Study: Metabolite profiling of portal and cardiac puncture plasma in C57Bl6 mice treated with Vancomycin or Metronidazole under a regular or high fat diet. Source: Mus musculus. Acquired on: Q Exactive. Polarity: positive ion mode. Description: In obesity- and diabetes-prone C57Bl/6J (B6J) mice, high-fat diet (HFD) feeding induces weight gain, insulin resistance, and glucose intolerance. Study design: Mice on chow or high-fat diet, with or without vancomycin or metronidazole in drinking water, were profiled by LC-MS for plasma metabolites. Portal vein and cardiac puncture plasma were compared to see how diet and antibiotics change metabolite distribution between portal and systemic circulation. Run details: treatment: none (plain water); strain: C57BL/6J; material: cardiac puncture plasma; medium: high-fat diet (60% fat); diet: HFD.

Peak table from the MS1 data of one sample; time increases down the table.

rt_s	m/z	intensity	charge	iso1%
108	419.225	7.0e5	1	31
108	347.157	4.3e5	-	-
108	237.110	4.1e5	-	-
108	444.305	2.6e5	-	-
108	422.381	1.9e5	-	-
109	375.152	1.0e6	1	25
109	146.059	6.4e5	-	-
109	254.137	5.2e5	-	-
109	453.164	5.1e5	-	-
109	163.074	4.8e5	-	-
109	143.106	3.8e5	-	-
109	322.183	3.5e5	-	-
109	389.168	3.3e5	-	-
109	398.201	3.3e5	-	-
109	147.064	3.2e5	-	-
109	126.099	2.9e5	-	-
109	421.229	2.8e5	-	-
109	293.172	2.2e5	-	-
109	83.616	2.1e5	-	-
109	344.225	2.0e5	-	-
109	146.979	1.9e5	-	-
109	298.199	1.8e5	-	-
109	239.162	2.3e6	1	22
109	269.126	1.9e6	-	-
109	222.057	1.6e6	1	18
109	422.235	1.4e6	-	-
109	223.131	1.0e6	1	10
109	278.194	9.8e5	-	-
109	157.085	9.6e5	-	-
109	283.149	9.0e5	-	-
109	109.101	6.9e5	-	-
109	260.184	6.6e5	-	-
109	402.218	5.6e5	-	-
109	369.222	5.3e5	-	-
109	427.191	5.2e5	-	-
109	133.064	3.4e5	-	-
109	388.202	3.3e5	-	-
109	381.214	3.0e5	-	-
109	218.116	2.9e5	-	-
109	83.085	2.5e5	-	-
109	111.080	2.5e5	-	-
109	355.145	2.4e5	-	-
109	300.186	2.1e5	-	-
109	295.115	1.0e6	1	18
109	221.152	7.7e5	-	-
109	111.019	3.4e5	-	-
109	405.209	3.3e5	-	-
109	265.141	2.8e5	-	-
109	144.981	2.7e5	-	-
109	103.800	2.5e5	-	-
109	302.194	2.5e5	-	-
109	181.121	2.4e5	-	-
109	198.184	1.2e6	-	-
109	285.092	1.1e6	-	-
109	397.198	1.0e6	-	-
109	239.126	8.3e5	-	-
109	227.163	7.1e5	-	-
109	225.147	6.8e5	-	-
109	141.090	5.4e5	-	-
109	131.533	4.3e5	-	-
109	175.095	4.3e5	-	-
109	357.141	4.3e5	-	-
109	251.126	3.6e5	-	-
109	275.256	3.3e5	-	-
109	508.308	3.1e5	-	-
109	292.282	2.6e5	-	-
109	538.214	2.6e5	-	-
109	159.987	2.4e5	-	-
109	369.186	2.1e5	-	-
109	436.396	1.9e5	-	-
110	245.173	1.4e6	1	19
110	373.183	8.2e5	-	-
110	270.130	4.4e5	-	-
110	193.121	4.1e5	-	-
110	211.168	3.5e5	-	-
110	297.203	3.5e5	-	-
110	221.116	3.1e5	-	-
110	136.083	3.0e5	-	-
110	193.158	2.5e5	-	-
110	149.095	1.8e5	-	-
110	73.544	1.7e5	-	-
110	209.152	9.8e5	-	-
110	267.157	6.1e5	-	-
110	611.244	5.4e5	1	44
110	107.085	4.4e5	-	-
110	297.131	4.1e5	-	-
110	480.422	4.0e5	-	-
110	371.180	3.9e5	-	-
110	423.238	3.9e5	-	-
110	254.210	3.4e5	-	-
110	237.183	2.5e5	-	-
110	90.014	2.4e5	-	-
110	262.199	1.9e5	-	-
110	461.271	2.0e6	1	25
110	208.168	1.1e6	-	-
110	211.132	9.6e5	-	-
110	408.220	8.1e5	-	-
110	209.176	4.9e5	-	-
110	413.175	2.4e5	-	-
110	286.096	2.2e5	-	-
110	181.158	1.9e5	-	-
110	233.130	1.8e5	-	-
110	387.189	2.6e6	1	21
110	313.198	1.4e6	1	24
110	253.142	8.1e5	-	-
110	286.163	6.7e5	-	-
110	191.142	4.4e5	-	-
110	529.334	3.8e5	1	24
110	173.131	3.4e5	-	-
110	299.136	3.4e5	-	-
110	272.220	1.8e5	-	-
110	223.095	1.8e5	-	-
111	378.282	2.5e6	1	21
111	264.179	2.4e6	1	20
111	78.802	5.0e5	-	-
111	404.215	3.6e5	-	-
111	270.168	3.4e5	-	-
111	235.131	3.3e5	-	-
111	556.526	3.2e5	-	-
111	394.223	2.7e5	-	-
111	273.148	2.3e5	-	-
111	279.193	2.2e5	-	-
111	296.153	2.2e5	-	-
111	564.369	2.2e5	-	-
111	547.344	2.1e5	-	-
111	170.153	2.0e5	-	-
111	231.157	1.6e6	1	13
111	288.178	6.5e5	-	-
111	331.209	5.3e5	-	-
111	243.058	2.7e5	-	-
111	285.121	2.5e5	-	-
111	392.370	2.4e5	-	-
111	420.220	2.3e5	-	-
111	249.147	2.3e5	-	-
111	196.125	2.2e5	-	-
111	143.069	2.2e5	-	-
111	359.167	4.9e5	-	-
111	273.152	3.5e5	-	-
111	163.147	2.0e5	-	-
111	73.264	1.7e5	-	-
111	277.141	1.6e5	-	-
111	361.219	4.2e5	-	-
111	151.111	3.9e5	-	-
112	478.194	1.3e6	1	40
112	197.116	1.0e6	-	-
112	176.070	8.0e5	-	-
112	394.204	5.1e5	-	-
112	129.054	3.9e5	-	-
112	240.085	3.3e5	-	-
112	431.312	3.0e5	-	-
112	139.111	3.0e5	-	-
112	542.246	3.0e5	-	-
112	494.438	2.8e5	-	-
112	286.983	2.6e5	-	-
112	263.126	1.9e5	-	-
112	186.980	1.9e5	-	-
112	336.235	2.5e6	1	20
112	341.191	1.5e6	1	20
112	188.127	1.3e6	1	7
112	242.137	9.1e5	-	-
112	244.153	8.4e5	-	-
112	415.231	8.0e5	-	-
112	250.163	6.2e5	-	-
112	364.266	5.9e5	-	-
112	248.184	5.4e5	-	-
112	228.122	5.0e5	-	-
112	179.105	4.7e5	-	-
112	317.193	4.0e5	-	-
112	494.189	2.7e5	-	-
112	207.100	2.5e5	-	-
112	272.147	2.0e5	-	-
112	311.219	1.9e5	-	-
112	140.106	1.7e5	-	-
112	299.183	9.6e5	-	-
112	192.137	6.3e5	-	-
112	255.119	6.0e5	-	-
112	378.355	5.4e5	-	-
112	347.313	5.3e5	-	-
112	356.130	4.0e5	-	-
112	380.188	4.0e5	-	-
112	237.991	3.9e5	-	-
112	157.121	3.7e5	-	-
112	75.176	2.0e5	-	-
113	364.339	1.2e6	1	25
113	304.209	1.0e6	1	18
113	111.043	3.4e5	-	-
113	345.151	2.9e5	-	-
113	326.119	2.6e5	-	-
113	657.249	2.5e5	-	-
113	429.281	2.1e5	-	-
113	212.148	2.0e5	-	-
113	482.194	1.9e5	-	-
113	442.202	4.9e5	-	-
113	519.313	2.1e5	-	-
113	115.038	2.1e5	-	-
113	265.998	2.1e5	-	-
113	190.106	9.8e5	-	-
113	199.132	9.1e5	-	-
113	466.407	6.8e5	1	26
113	282.028	6.1e5	-	-
